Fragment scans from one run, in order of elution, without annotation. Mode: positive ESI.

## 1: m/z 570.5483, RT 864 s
[496.483] 13,
[371.178] 11,
[328.397] 15,
[272.242] 100,
[254.274] 23,
[225.124] 54,
[149.099] 8,
[134.985] 11,
[123.105] 5,
[121.102] 5

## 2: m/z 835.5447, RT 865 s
[592.532] 5,
[570.548] 27,
[266.004] 100,
[168.027] 25,
[120.966] 9

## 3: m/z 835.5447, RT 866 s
[737.591] 13,
[690.440] 25,
[592.504] 6,
[570.520] 54,
[265.888] 100

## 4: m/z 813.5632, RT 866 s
[805.063] 43,
[796.656] 33,
[795.786] 57,
[792.382] 62,
[755.307] 43,
[701.745] 100,
[570.756] 45,
[451.463] 32,
[227.260] 36,
[184.084] 45

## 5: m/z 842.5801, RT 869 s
[833.941] 16,
[824.641] 100,
[783.594] 25,
[729.506] 39,
[727.608] 17,
[722.678] 15,
[659.481] 18,
[521.409] 18,
[439.312] 16,
[184.108] 23

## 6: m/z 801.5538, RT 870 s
[784.736] 5,
[783.825] 26,
[782.236] 7,
[770.902] 5,
[743.733] 6,
[742.018] 4,
[677.648] 5,
[219.107] 100,
[203.100] 12,
[184.100] 13

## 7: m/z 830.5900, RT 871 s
[813.666] 59,
[812.531] 31,
[645.557] 24,
[606.656] 19,
[548.270] 51,
[528.340] 32,
[311.323] 36,
[283.296] 72,
[255.260] 100,
[227.176] 18

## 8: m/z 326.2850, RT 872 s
[326.285] 100,
[257.088] 1,
[214.011] 1,
[109.078] 1

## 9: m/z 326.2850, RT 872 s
[309.143] 55,
[308.183] 100,
[298.299] 23,
[284.254] 28,
[270.109] 17,
[266.969] 14,
[251.163] 12,
[194.232] 15,
[183.205] 17,
[159.045] 11

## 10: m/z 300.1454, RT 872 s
[300.146] 100,
[258.814] 1,
[247.210] 1,
[246.886] 1,
[237.980] 1

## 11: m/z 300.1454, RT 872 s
[283.157] 100,
[282.208] 48,
[265.174] 16,
[254.238] 20,
[247.160] 9,
[244.209] 7,
[243.263] 8,
[241.034] 9,
[230.172] 7,
[106.111] 7

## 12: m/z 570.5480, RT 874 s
[496.549] 12,
[328.336] 14,
[272.288] 100,
[271.314] 6,
[254.289] 22,
[225.185] 51,
[149.101] 6,
[137.081] 5,
[135.065] 11,
[123.146] 5

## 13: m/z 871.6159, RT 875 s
[863.444] 35,
[839.376] 60,
[779.040] 17,
[611.576] 33,
[571.577] 39,
[570.615] 85,
[507.356] 32,
[419.065] 35,
[301.907] 100,
[256.175] 25

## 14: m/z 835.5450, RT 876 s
[592.532] 5,
[570.548] 28,
[266.004] 100,
[168.027] 22,
[120.966] 8

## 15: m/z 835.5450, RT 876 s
[737.598] 15,
[690.498] 22,
[592.541] 6,
[570.566] 57,
[265.929] 100

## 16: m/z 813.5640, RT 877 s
[805.120] 40,
[797.160] 45,
[776.756] 37,
[755.701] 35,
[754.704] 34,
[741.434] 29,
[734.221] 27,
[701.664] 81,
[570.612] 100,
[445.223] 27

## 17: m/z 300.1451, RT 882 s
[300.146] 100,
[289.878] 1,
[165.010] 1,
[142.134] 1,
[101.889] 1

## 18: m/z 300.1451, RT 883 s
[283.115] 100,
[281.120] 21,
[265.184] 12,
[254.298] 23,
[246.100] 12,
[243.135] 21,
[227.176] 14,
[219.134] 14,
[186.146] 8,
[168.104] 10

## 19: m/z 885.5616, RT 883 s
[867.382] 26,
[850.866] 32,
[825.385] 16,
[749.381] 46,
[700.687] 47,
[625.689] 35,
[603.427] 20,
[521.222] 43,
[503.199] 100,
[483.354] 19

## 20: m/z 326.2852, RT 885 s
[326.285] 100,
[295.674] 1,
[254.038] 1,
[230.046] 1,
[229.859] 1

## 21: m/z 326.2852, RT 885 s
[309.281] 100,
[308.314] 69,
[291.112] 37,
[267.193] 24,
[266.194] 13,
[252.273] 14,
[195.132] 14,
[194.192] 24,
[183.158] 14,
[175.113] 12

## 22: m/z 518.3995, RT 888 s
[501.483] 44,
[500.445] 100,
[461.116] 68,
[460.149] 39,
[433.723] 21,
[431.488] 19,
[398.227] 22,
[351.362] 17,
[349.384] 34,
[262.265] 26

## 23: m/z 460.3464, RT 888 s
[443.348] 77,
[442.362] 32,
[418.891] 88,
[401.050] 56,
[397.342] 33,
[364.318] 69,
[345.344] 36,
[311.296] 45,
[293.258] 100,
[156.137] 61

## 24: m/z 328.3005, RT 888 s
[328.301] 100,
[134.089] 1,
[114.124] 1,
[107.140] 1

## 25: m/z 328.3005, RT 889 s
[311.268] 100,
[310.333] 80,
[285.183] 46,
[271.340] 31,
[268.276] 39,
[254.270] 28,
[235.258] 24,
[188.091] 28,
[168.104] 26,
[117.075] 33

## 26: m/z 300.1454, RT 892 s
[300.146] 100,
[280.220] 1,
[266.778] 1,
[198.093] 1,
[104.138] 1

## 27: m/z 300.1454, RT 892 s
[283.276] 100,
[282.277] 93,
[270.182] 16,
[265.208] 9,
[258.174] 10,
[254.317] 17,
[253.180] 37,
[229.263] 15,
[165.098] 9,
[128.092] 13

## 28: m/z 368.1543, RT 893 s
[199.967] 100

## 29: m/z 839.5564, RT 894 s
[821.688] 78,
[816.452] 61,
[805.780] 55,
[789.334] 59,
[780.771] 60,
[779.975] 100,
[779.224] 58,
[751.648] 53,
[745.504] 72,
[709.911] 81

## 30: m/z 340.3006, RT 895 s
[340.397] 2,
[340.354] 7,
[340.301] 100,
[340.207] 5,
[339.342] 2,
[339.288] 18,
[339.193] 1

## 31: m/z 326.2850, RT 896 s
[326.285] 100,
[264.029] 1,
[256.143] 1,
[162.192] 1,
[105.986] 1,
[102.027] 1

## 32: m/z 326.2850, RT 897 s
[309.270] 94,
[308.248] 100,
[291.327] 30,
[284.270] 14,
[281.297] 40,
[266.195] 28,
[254.920] 13,
[212.217] 19,
[209.204] 11,
[194.196] 11

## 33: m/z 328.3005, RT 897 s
[328.301] 100,
[292.871] 1,
[244.179] 1,
[235.039] 1,
[199.056] 1,
[186.917] 1,
[165.850] 1,
[102.855] 1

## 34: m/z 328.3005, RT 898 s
[311.242] 100,
[310.345] 95,
[300.270] 23,
[286.199] 57,
[283.155] 38,
[268.198] 51,
[254.204] 23,
[228.232] 18,
[156.003] 19,
[117.033] 35

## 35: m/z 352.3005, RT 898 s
[335.340] 73,
[334.279] 100,
[321.030] 20,
[316.366] 13,
[310.070] 15,
[296.186] 13,
[263.088] 14,
[173.041] 54,
[172.150] 15,
[171.045] 33

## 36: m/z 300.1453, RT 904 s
[283.244] 100,
[282.205] 75,
[272.197] 14,
[258.219] 26,
[250.216] 9,
[240.272] 10,
[215.141] 11,
[163.054] 8,
[132.081] 7,
[111.103] 8

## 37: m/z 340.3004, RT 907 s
[340.301] 100,
[338.669] 1,
[335.351] 1,
[256.879] 1,
[126.841] 1

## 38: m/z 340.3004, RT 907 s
[323.232] 77,
[322.338] 100,
[282.269] 18,
[280.184] 24,
[257.324] 13,
[240.205] 11,
[213.172] 12,
[199.167] 15,
[109.040] 17,
[97.130] 13

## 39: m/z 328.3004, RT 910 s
[328.301] 100,
[244.093] 1,
[232.163] 1,
[118.991] 1,
[98.984] 1

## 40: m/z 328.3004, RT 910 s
[311.264] 100,
[310.275] 76,
[293.259] 35,
[286.185] 23,
[269.946] 64,
[268.218] 36,
[199.133] 23,
[117.119] 52,
[95.097] 23,
[75.961] 25

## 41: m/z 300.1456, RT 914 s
[283.190] 100,
[282.303] 59,
[265.314] 10,
[258.303] 11,
[254.295] 10,
[243.264] 7,
[241.136] 31,
[240.294] 45,
[200.082] 7,
[138.024] 7

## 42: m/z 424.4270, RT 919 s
[407.243] 30,
[406.270] 10,
[329.175] 7,
[301.069] 100,
[225.052] 35,
[131.057] 10,
[105.074] 17

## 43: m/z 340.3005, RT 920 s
[340.301] 100,
[296.992] 1,
[251.913] 1,
[123.832] 1,
[109.949] 1

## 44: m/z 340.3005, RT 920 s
[323.343] 94,
[322.356] 100,
[280.109] 25,
[266.224] 27,
[256.322] 16,
[248.297] 13,
[247.022] 23,
[206.263] 12,
[158.199] 15,
[97.086] 14

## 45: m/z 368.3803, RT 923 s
[286.236] 26,
[285.247] 100,
[284.258] 32,
[199.914] 5

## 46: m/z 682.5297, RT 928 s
[186.079] 13,
[185.078] 29,
[184.074] 100

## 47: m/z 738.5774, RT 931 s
[723.603] 8,
[659.530] 9,
[658.443] 18,
[553.543] 15,
[497.364] 15,
[480.261] 23,
[424.367] 29,
[185.993] 11,
[185.100] 30,
[184.018] 100

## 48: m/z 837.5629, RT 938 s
[820.670] 38,
[806.490] 19,
[723.515] 28,
[702.490] 100,
[697.335] 26,
[625.817] 24,
[603.586] 57,
[581.497] 85,
[544.281] 33,
[258.090] 44

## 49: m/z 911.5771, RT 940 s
[905.946] 17,
[898.654] 20,
[893.811] 21,
[651.630] 100,
[650.706] 10,
[649.715] 34,
[576.726] 7,
[480.524] 9,
[369.217] 9,
[283.133] 16

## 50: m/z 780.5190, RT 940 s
[581.494] 14,
[507.454] 7,
[283.263] 7,
[255.233] 100,
[227.202] 96,
[199.170] 7,
[186.079] 5,
[185.077] 9,
[184.074] 92,
[102.055] 21

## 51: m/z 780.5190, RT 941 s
[762.510] 7,
[679.492] 17,
[661.609] 9,
[599.558] 7,
[581.468] 83,
[507.544] 9,
[283.240] 11,
[255.157] 100,
[227.093] 72,
[184.018] 28

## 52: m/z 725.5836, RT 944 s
[708.414] 5,
[707.650] 6,
[706.639] 4,
[666.510] 25,
[627.549] 23,
[602.318] 6,
[542.423] 11,
[340.025] 5,
[185.012] 23,
[183.979] 100

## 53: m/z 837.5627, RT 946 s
[820.398] 100,
[709.419] 40,
[654.560] 27,
[652.604] 21,
[651.465] 27,
[624.607] 19,
[603.763] 28,
[581.228] 23,
[573.905] 20,
[481.176] 47

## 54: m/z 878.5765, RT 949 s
[865.563] 13,
[863.675] 18,
[860.879] 11,
[846.363] 21,
[818.529] 16,
[763.475] 100,
[719.459] 20,
[577.501] 15,
[437.173] 11,
[279.941] 51

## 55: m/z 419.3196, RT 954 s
[373.128] 100,
[253.140] 28,
[251.247] 11,
[167.143] 9,
[148.981] 91,
[125.077] 12,
[120.914] 46,
[111.106] 8,
[102.988] 14,
[97.107] 11

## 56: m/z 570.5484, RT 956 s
[496.457] 12,
[371.262] 5,
[328.292] 14,
[272.230] 100,
[254.218] 23,
[225.146] 47,
[207.155] 6,
[149.122] 6,
[135.006] 9,
[121.091] 5

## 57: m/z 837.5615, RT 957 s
[820.442] 9,
[780.025] 9,
[739.635] 9,
[736.584] 20,
[652.677] 100,
[652.007] 22,
[581.235] 22,
[533.162] 30,
[532.341] 17,
[238.232] 25

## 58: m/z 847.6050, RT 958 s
[815.525] 34,
[789.709] 41,
[646.070] 50,
[597.364] 34,
[591.479] 38,
[509.234] 100,
[505.260] 66,
[459.234] 65,
[365.334] 34,
[283.960] 56

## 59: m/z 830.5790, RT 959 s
[812.505] 31,
[805.263] 31,
[745.462] 100,
[647.585] 20,
[645.561] 34,
[638.626] 22,
[600.539] 22,
[570.586] 75,
[185.024] 25,
[183.965] 63

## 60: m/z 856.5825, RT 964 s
[838.761] 13,
[755.611] 33,
[626.799] 9,
[600.734] 17,
[599.612] 100,
[283.058] 9,
[258.153] 53,
[186.084] 11,
[185.122] 16,
[184.005] 71

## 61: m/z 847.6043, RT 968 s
[829.803] 7,
[789.621] 100,
[788.370] 15,
[735.736] 15,
[647.441] 12,
[625.430] 11,
[583.452] 12,
[509.439] 33,
[428.337] 20,
[222.005] 14

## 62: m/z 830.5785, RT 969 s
[813.561] 11,
[812.565] 14,
[674.566] 13,
[619.440] 22,
[603.507] 14,
[601.413] 18,
[571.614] 40,
[570.644] 100,
[550.381] 18,
[184.054] 36

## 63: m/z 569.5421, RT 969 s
[496.521] 11,
[283.100] 12,
[272.184] 100,
[271.244] 72,
[253.263] 17,
[225.041] 64,
[149.152] 10,
[135.027] 14,
[123.007] 13,
[121.023] 17

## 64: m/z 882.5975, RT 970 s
[865.003] 5,
[788.564] 5,
[781.610] 23,
[780.857] 6,
[626.732] 10,
[625.572] 100,
[622.739] 4,
[608.547] 6,
[258.041] 28

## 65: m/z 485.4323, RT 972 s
[468.365] 39,
[467.380] 100,
[455.981] 40,
[452.315] 35,
[425.447] 36,
[401.266] 31,
[394.479] 29,
[350.351] 28,
[319.338] 42,
[318.261] 38

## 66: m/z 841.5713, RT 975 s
[823.453] 47,
[801.442] 57,
[787.609] 85,
[784.006] 100,
[770.495] 45,
[754.765] 45,
[717.559] 50,
[625.432] 61,
[447.967] 40,
[184.089] 80

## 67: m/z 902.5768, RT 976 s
[884.795] 39,
[879.542] 15,
[843.337] 100,
[817.517] 13,
[761.463] 14,
[750.781] 17,
[743.602] 22,
[648.282] 38,
[567.529] 19,
[283.089] 26

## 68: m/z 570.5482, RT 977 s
[497.515] 9,
[496.548] 9,
[329.261] 8,
[328.242] 15,
[273.254] 36,
[272.240] 100,
[254.244] 21,
[226.150] 13,
[225.117] 44,
[135.057] 12

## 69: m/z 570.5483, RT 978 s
[496.498] 13,
[328.258] 13,
[272.263] 100,
[271.289] 6,
[254.255] 23,
[225.154] 46,
[207.251] 6,
[149.053] 6,
[135.041] 9,
[121.012] 5

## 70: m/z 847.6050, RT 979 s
[815.467] 36,
[803.814] 38,
[789.138] 19,
[746.553] 61,
[745.836] 53,
[735.656] 31,
[662.805] 18,
[648.667] 92,
[604.570] 23,
[222.064] 100

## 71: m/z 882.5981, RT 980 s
[865.141] 19,
[840.634] 23,
[781.582] 13,
[752.475] 13,
[627.566] 19,
[625.476] 100,
[593.097] 14,
[522.190] 15,
[257.978] 43,
[184.028] 19

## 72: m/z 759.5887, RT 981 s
[741.058] 29,
[717.315] 12,
[716.336] 48,
[618.524] 48,
[574.528] 100,
[573.466] 35,
[572.635] 90,
[571.822] 28,
[569.262] 10,
[265.957] 14

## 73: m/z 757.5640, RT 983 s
[572.557] 100,
[571.560] 22,
[570.483] 19

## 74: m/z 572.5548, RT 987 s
[498.544] 15,
[497.514] 17,
[329.328] 16,
[274.272] 27,
[273.271] 100,
[272.260] 82,
[255.237] 25,
[254.236] 15,
[226.158] 38,
[225.156] 51

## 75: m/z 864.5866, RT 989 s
[856.094] 14,
[847.642] 8,
[846.795] 10,
[823.010] 8,
[763.447] 26,
[607.486] 100,
[571.744] 7,
[324.253] 10,
[281.261] 7,
[257.976] 76

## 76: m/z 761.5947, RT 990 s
[743.468] 11,
[704.212] 18,
[690.569] 12,
[649.921] 10,
[638.030] 10,
[620.515] 100,
[576.559] 98,
[570.691] 35,
[451.268] 10,
[184.092] 10

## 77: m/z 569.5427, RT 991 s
[569.543] 100,
[487.398] 5,
[318.002] 5,
[271.292] 13,
[225.222] 7,
[149.133] 5,
[141.106] 5,
[121.102] 7,
[109.102] 10,
[95.086] 10

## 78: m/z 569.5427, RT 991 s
[495.559] 13,
[328.137] 25,
[272.303] 56,
[271.276] 66,
[253.232] 29,
[225.122] 100,
[207.224] 12,
[149.061] 12,
[135.060] 14,
[125.115] 14

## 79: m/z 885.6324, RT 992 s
[876.979] 4,
[872.342] 10,
[867.544] 6,
[726.476] 11,
[625.589] 36,
[612.487] 5,
[570.520] 100,
[316.080] 83,
[282.038] 7,
[267.321] 5

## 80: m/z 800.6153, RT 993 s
[741.521] 29,
[713.577] 6,
[571.593] 100,
[570.578] 80,
[569.963] 5,
[496.566] 4,
[230.979] 45

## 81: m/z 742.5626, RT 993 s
[725.512] 6,
[724.652] 6,
[714.185] 12,
[570.526] 78,
[553.436] 13,
[403.083] 15,
[184.051] 100

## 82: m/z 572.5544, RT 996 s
[497.558] 12,
[329.345] 14,
[274.327] 27,
[273.324] 100,
[272.319] 79,
[255.285] 20,
[254.281] 20,
[226.221] 40,
[225.137] 44,
[135.096] 11

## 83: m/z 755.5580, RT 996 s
[570.551] 27,
[272.296] 5,
[185.078] 13,
[184.074] 100

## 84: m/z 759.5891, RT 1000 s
[743.639] 11,
[742.833] 8,
[741.973] 5,
[717.496] 11,
[716.852] 20,
[699.625] 6,
[619.620] 7,
[595.987] 5,
[575.547] 100,
[184.007] 10

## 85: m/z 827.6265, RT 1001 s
[768.470] 100,
[767.663] 37,
[733.572] 21,
[732.955] 5,
[726.597] 11,
[644.549] 19,
[643.522] 6,
[570.533] 37,
[523.395] 5,
[258.013] 16

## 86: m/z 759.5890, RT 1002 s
[717.355] 45,
[716.451] 98,
[700.588] 33,
[647.561] 100,
[645.467] 40,
[618.617] 95,
[608.889] 52,
[595.231] 48,
[574.547] 74,
[572.624] 38

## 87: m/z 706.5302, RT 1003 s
[186.078] 11,
[185.077] 28,
[184.074] 100

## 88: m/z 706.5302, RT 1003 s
[186.007] 16,
[185.027] 31,
[184.033] 100

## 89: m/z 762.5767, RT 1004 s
[704.546] 10,
[621.396] 100,
[577.381] 6,
[550.385] 14,
[184.053] 11

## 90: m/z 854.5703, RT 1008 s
[760.522] 11,
[759.440] 13,
[568.304] 4,
[183.944] 100

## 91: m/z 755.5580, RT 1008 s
[570.547] 13,
[185.078] 14,
[184.074] 100

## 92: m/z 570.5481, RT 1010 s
[496.436] 14,
[371.233] 5,
[328.298] 15,
[272.264] 100,
[271.296] 5,
[254.206] 24,
[225.111] 58,
[149.068] 6,
[135.099] 11,
[123.079] 6

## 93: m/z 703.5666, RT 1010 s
[685.496] 17,
[185.961] 12,
[184.989] 34,
[183.997] 100

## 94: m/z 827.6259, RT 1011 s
[809.708] 18,
[797.438] 7,
[769.469] 7,
[768.441] 100,
[767.505] 31,
[644.606] 13,
[599.500] 7,
[570.492] 27,
[257.967] 13,
[184.142] 8

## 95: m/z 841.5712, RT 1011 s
[828.522] 51,
[782.608] 100,
[765.702] 36,
[754.650] 30,
[747.576] 26,
[628.191] 29,
[584.407] 53,
[450.370] 38,
[257.956] 37,
[184.091] 56

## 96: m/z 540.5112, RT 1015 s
[523.463] 54,
[522.406] 14,
[521.752] 5,
[511.743] 4,
[507.256] 11,
[495.594] 12,
[482.771] 5,
[374.813] 11,
[338.284] 5,
[327.270] 100

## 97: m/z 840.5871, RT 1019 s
[822.684] 17,
[808.692] 19,
[772.014] 19,
[739.529] 26,
[583.492] 100,
[476.377] 72,
[450.401] 52,
[361.277] 15,
[324.308] 15,
[257.988] 97

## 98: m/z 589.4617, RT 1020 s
[572.484] 38,
[571.519] 17,
[531.429] 100,
[515.551] 23,
[353.385] 16,
[339.282] 32,
[327.327] 15,
[325.356] 18,
[251.262] 20,
[233.196] 11

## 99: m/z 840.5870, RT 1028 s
[730.504] 20,
[726.537] 21,
[699.547] 18,
[583.569] 74,
[571.465] 21,
[476.264] 100,
[450.296] 67,
[378.203] 22,
[324.344] 27,
[258.054] 35

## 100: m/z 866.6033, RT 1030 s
[807.521] 19,
[804.388] 16,
[772.521] 18,
[765.481] 66,
[610.502] 26,
[609.695] 90,
[609.034] 24,
[476.345] 33,
[350.392] 18,
[257.967] 100

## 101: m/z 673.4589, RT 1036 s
[656.634] 50,
[655.712] 73,
[655.055] 38,
[626.386] 28,
[521.180] 28,
[515.378] 29,
[460.483] 44,
[459.371] 33,
[407.437] 32,
[386.443] 100

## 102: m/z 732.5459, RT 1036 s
[186.023] 11,
[184.982] 26,
[183.976] 100

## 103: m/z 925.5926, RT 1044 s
[915.036] 37,
[683.713] 44,
[665.643] 82,
[621.418] 46,
[567.270] 87,
[479.205] 59,
[459.166] 34,
[399.128] 39,
[343.219] 100,
[298.982] 47

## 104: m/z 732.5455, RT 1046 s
[186.006] 14,
[184.960] 30,
[183.980] 100

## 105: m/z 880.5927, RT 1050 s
[862.280] 41,
[821.800] 48,
[697.569] 44,
[627.476] 63,
[623.603] 78,
[598.373] 34,
[597.450] 43,
[575.598] 70,
[544.164] 39,
[183.952] 100

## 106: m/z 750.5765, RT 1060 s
[732.696] 6,
[692.439] 9,
[609.489] 100,
[577.578] 31,
[551.372] 4,
[524.343] 9,
[392.335] 9,
[359.324] 6,
[183.993] 62

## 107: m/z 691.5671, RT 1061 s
[186.078] 13,
[185.078] 29,
[184.074] 100

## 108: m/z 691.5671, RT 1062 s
[673.516] 13,
[186.063] 11,
[185.050] 31,
[184.051] 100

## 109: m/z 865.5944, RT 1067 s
[807.604] 25,
[784.253] 20,
[744.301] 41,
[680.480] 71,
[679.485] 23,
[651.457] 100,
[649.974] 48,
[577.532] 19,
[560.398] 33,
[526.493] 17

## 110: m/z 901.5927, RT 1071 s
[883.556] 33,
[851.186] 46,
[757.647] 32,
[659.516] 53,
[635.278] 35,
[621.331] 39,
[547.241] 39,
[455.205] 33,
[341.375] 40,
[319.192] 100

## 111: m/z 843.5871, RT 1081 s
[811.599] 78,
[785.390] 51,
[751.857] 89,
[748.464] 58,
[742.529] 100,
[601.788] 54,
[558.346] 74,
[533.482] 80,
[258.029] 57,
[246.143] 58

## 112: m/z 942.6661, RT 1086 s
[874.640] 13,
[804.664] 11,
[736.673] 10,
[660.402] 11,
[643.625] 17,
[605.286] 15,
[599.785] 13,
[524.407] 100,
[504.471] 41,
[502.381] 14

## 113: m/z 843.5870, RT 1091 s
[792.391] 69,
[784.728] 82,
[783.547] 66,
[726.264] 66,
[660.549] 50,
[658.669] 58,
[629.579] 100,
[627.621] 52,
[514.179] 43,
[434.768] 61

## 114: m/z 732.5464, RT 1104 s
[185.963] 10,
[184.971] 26,
[183.999] 100

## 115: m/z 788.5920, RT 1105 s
[647.494] 21,
[603.535] 93,
[593.489] 7,
[445.804] 7,
[432.333] 10,
[400.479] 7,
[184.074] 100,
[164.008] 13,
[131.085] 7,
[120.966] 11

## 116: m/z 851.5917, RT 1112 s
[805.756] 61,
[792.493] 59,
[771.331] 100,
[766.427] 52,
[760.878] 53,
[711.466] 55,
[687.170] 53,
[673.324] 53,
[666.505] 59,
[478.315] 93

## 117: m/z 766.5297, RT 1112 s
[707.417] 6,
[625.522] 100,
[624.674] 20,
[623.523] 10,
[184.020] 22

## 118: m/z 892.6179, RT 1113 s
[874.904] 34,
[831.475] 23,
[798.652] 34,
[743.602] 37,
[733.544] 84,
[635.509] 100,
[632.005] 22,
[481.269] 56,
[311.055] 22,
[258.085] 89

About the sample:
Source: Homo sapiens
Acquired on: LTQ Orbitrap Velos
Sample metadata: treatment: mock infection; material: cells; strain: HEK293T-ACE2
Title: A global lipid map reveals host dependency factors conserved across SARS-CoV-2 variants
